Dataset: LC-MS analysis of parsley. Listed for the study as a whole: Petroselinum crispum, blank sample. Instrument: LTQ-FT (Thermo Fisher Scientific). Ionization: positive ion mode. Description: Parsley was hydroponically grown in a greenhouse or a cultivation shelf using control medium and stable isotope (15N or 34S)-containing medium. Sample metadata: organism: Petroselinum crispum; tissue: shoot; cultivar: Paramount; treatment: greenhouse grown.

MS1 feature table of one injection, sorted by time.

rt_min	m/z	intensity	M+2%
16.74	451.0476	1.6e4	-
16.74	704.2232	1.5e4	-
16.74	342.1388	1.5e4	-
16.77	275.9794	1.1e4	-
16.77	268.1386	9.7e3	-
16.83	460.2014	2.6e4	-
16.83	531.0630	2.1e4	-
16.83	436.3415	1.6e4	-
16.83	289.0672	9.8e3	-
16.89	322.9689	1.4e4	-
16.95	221.0418	1.2e4	-
16.95	298.1500	1.0e4	-
17.00	325.2099	9.6e3	-
17.05	363.9945	1.3e4	-
17.09	284.0970	1.4e4	-
17.09	296.1704	1.3e4	-
17.09	300.1644	1.1e4	-
17.09	430.1173	1.0e4	-
17.14	436.3392	1.5e4	-
17.29	316.1603	1.1e4	-
17.35	321.9619	2.2e4	-
17.41	723.1925	1.4e4	-
17.47	340.1233	1.2e4	-
17.62	392.2869	1.3e4	-
17.89	441.9959	1.2e4	-
17.98	535.3473	1.1e4	-
18.08	312.1281	2.2e4	-
18.14	259.0919	5.5e4	-
18.20	472.1649	1.1e4	-
18.27	310.1124	1.5e4	-
18.45	306.0810	2.5e4	-
18.50	680.2209	1.8e4	-
18.62	177.0391	3.5e4	-
18.62	171.0762	2.2e4	-
18.62	256.1385	2.0e4	-
18.62	704.2153	1.4e4	-
18.69	194.0656	1.5e4	-
18.83	284.1698	1.5e4	-
18.89	525.1999	1.8e4	-
18.89	311.1235	1.6e4	-
18.94	374.1075	1.0e4	-
19.05	524.1960	6.2e4	-
19.05	368.1901	1.4e4	-
19.11	182.0809	8.2e4	-
19.11	420.1851	2.6e4	-
19.11	358.1128	1.7e4	-
19.17	218.0659	9.7e3	-
19.65	364.1597	1.3e4	-
19.89	222.0968	1.0e4	-
20.12	316.1595	7.8e4	-
20.12	480.2063	5.9e4	-
20.12	172.1693	2.9e4	-
20.16	337.0890	3.5e4	-
20.33	662.2143	3.5e4	-
20.39	522.2014	1.1e5	-
20.39	163.0598	2.7e4	-
20.39	543.1296	1.9e4	-
20.39	325.1134	1.0e4	-
20.43	478.1904	1.5e4	-
20.43	304.2477	1.4e4	-
20.43	535.3449	1.2e4	-
20.55	480.2063	8.4e4	-
20.55	337.0880	4.7e4	-
20.55	314.1441	3.4e4	-
20.61	624.2331	1.6e5	-
20.61	356.1185	1.3e5	-
20.61	286.1491	7.3e4	-
20.61	339.0918	6.7e4	-
20.61	299.1330	6.4e4	-
20.61	284.0972	4.6e4	-
20.61	430.1171	3.5e4	-
20.61	226.0915	1.6e4	-
20.65	254.1230	8.9e4	-
20.65	207.1585	9.8e3	-
20.87	223.0445	3.7e4	-
20.87	242.9895	3.7e4	-
20.94	374.1075	1.5e5	-
20.94	230.9899	6.2e4	-
20.94	438.9787	4.4e4	-
20.94	402.0867	3.8e4	-
20.94	336.1278	2.1e4	-
20.94	238.0916	1.8e4	-
20.94	322.0755	1.6e4	-
21.01	193.0340	8.2e4	-
21.01	437.9719	4.5e4	-
21.01	324.1283	3.5e4	-
21.01	234.0605	2.5e4	-
21.01	409.0186	2.4e4	-
21.07	182.0809	7.5e4	-
21.21	314.1440	1.1e5	-
21.21	478.1907	7.5e4	-
21.21	335.0731	2.7e4	-
21.21	524.2002	1.3e4	-
21.28	428.2120	1.9e4	-
21.28	544.1857	1.2e4	-
21.55	464.2098	1.1e4	-
21.67	193.0703	3.0e4	-
21.73	332.1332	1.9e5	-
21.73	704.2175	1.1e4	-
21.93	256.1386	6.6e4	-
21.93	370.2062	5.1e4	-
21.93	420.1858	2.6e4	-
21.99	324.2064	3.3e4	-
21.99	277.0681	2.3e4	-
21.99	284.1699	1.6e4	-
21.99	275.0165	1.1e4	-
22.10	132.1017	1.3e4	-
22.15	211.0635	1.2e4	-
22.20	368.1541	1.9e4	-
22.20	535.3511	1.0e4	-
22.20	224.1849	9.8e3	-
22.30	206.1020	1.7e4	-
22.36	337.1965	2.7e4	-
22.41	261.1439	1.7e4	-
22.46	259.0920	4.0e4	-
22.46	171.0761	1.5e4	-
22.52	406.1335	1.0e4	-
22.52	312.1280	1.0e4	-
22.69	338.1436	1.8e4	-
22.81	451.0479	2.1e4	-
22.86	340.1959	3.8e4	-
22.92	226.1282	9.6e4	-
22.92	247.0576	2.1e4	-
22.92	358.1701	1.8e4	-
22.92	254.1595	1.3e4	-
22.92	268.1388	1.2e4	-
22.97	344.0910	1.4e4	-
23.04	411.1299	2.0e4	-
23.04	436.3414	1.7e4	-
23.04	209.1016	1.5e4	-
23.10	307.0820	1.8e5	-
23.10	613.1580	5.8e4	-
23.16	237.0601	1.3e4	-
23.16	402.1600	1.1e4	-
23.23	320.0909	1.2e4	-
23.28	286.1491	6.2e4	-
23.28	314.1803	4.5e4	-
23.28	400.2174	3.0e4	-
23.28	291.1048	1.5e4	-
23.40	409.2567	9.8e3	-
23.47	394.1694	1.3e4	-
23.76	298.1490	1.4e4	-
24.00	229.1543	2.2e4	-
24.00	300.1643	1.3e4	-
24.03	403.1367	1.0e4	-
24.19	282.1179	5.7e4	-
24.19	680.2232	2.0e4	-
24.26	390.1392	3.8e4	-
24.26	182.0812	1.4e4	-
24.31	254.0866	6.3e4	-
24.31	496.2745	5.4e4	-
24.31	307.1862	3.0e4	-
24.31	219.0496	1.7e4	-
24.31	275.0161	1.4e4	-
24.37	414.2316	3.0e4	-
24.37	237.0601	2.9e4	-
24.42	384.2222	9.9e4	-
24.42	370.2056	4.0e4	-
24.42	522.3762	2.5e4	-
24.42	312.1632	1.2e4	-
24.42	319.1495	1.1e4	-
24.48	132.1017	7.7e4	-
24.48	173.1281	5.2e4	-
24.48	398.2010	4.9e4	-
24.48	384.1856	4.1e4	-
24.48	356.1369	3.3e4	-
24.48	472.2369	2.5e4	-
24.54	382.2061	2.0e5	-
24.54	444.2430	7.2e4	-
24.54	474.2169	6.5e4	-
24.54	284.1333	1.9e4	-
24.59	268.1383	3.2e4	-
24.64	314.1806	2.6e4	-
24.64	242.1233	1.3e4	-
24.69	402.1603	2.3e4	-
24.69	358.1693	2.0e4	-
24.74	241.1544	5.0e4	-
24.82	522.2150	2.7e4	-
24.82	418.1332	2.0e4	-
24.88	351.1045	1.5e5	-
24.88	546.2536	7.9e4	-
24.88	572.1959	7.3e4	-
24.88	494.2218	7.0e4	-
24.88	223.1074	5.6e4	-
24.88	434.2001	4.7e4	-
24.88	524.1958	3.4e4	-
24.88	492.2049	2.8e4	-
24.94	256.1388	1.3e5	-
24.94	284.1697	5.6e4	-
24.94	552.2283	3.7e4	-
24.94	369.1290	3.3e4	-
24.94	318.0992	3.1e4	-
25.00	383.1439	1.8e4	-
25.06	358.2065	1.7e5	-
25.06	297.1539	3.9e4	-
25.13	388.1804	3.7e4	-
25.21	428.2489	2.8e4	-
25.21	314.1803	1.9e4	-
25.21	279.1583	9.9e3	-
25.27	444.2429	1.7e5	-
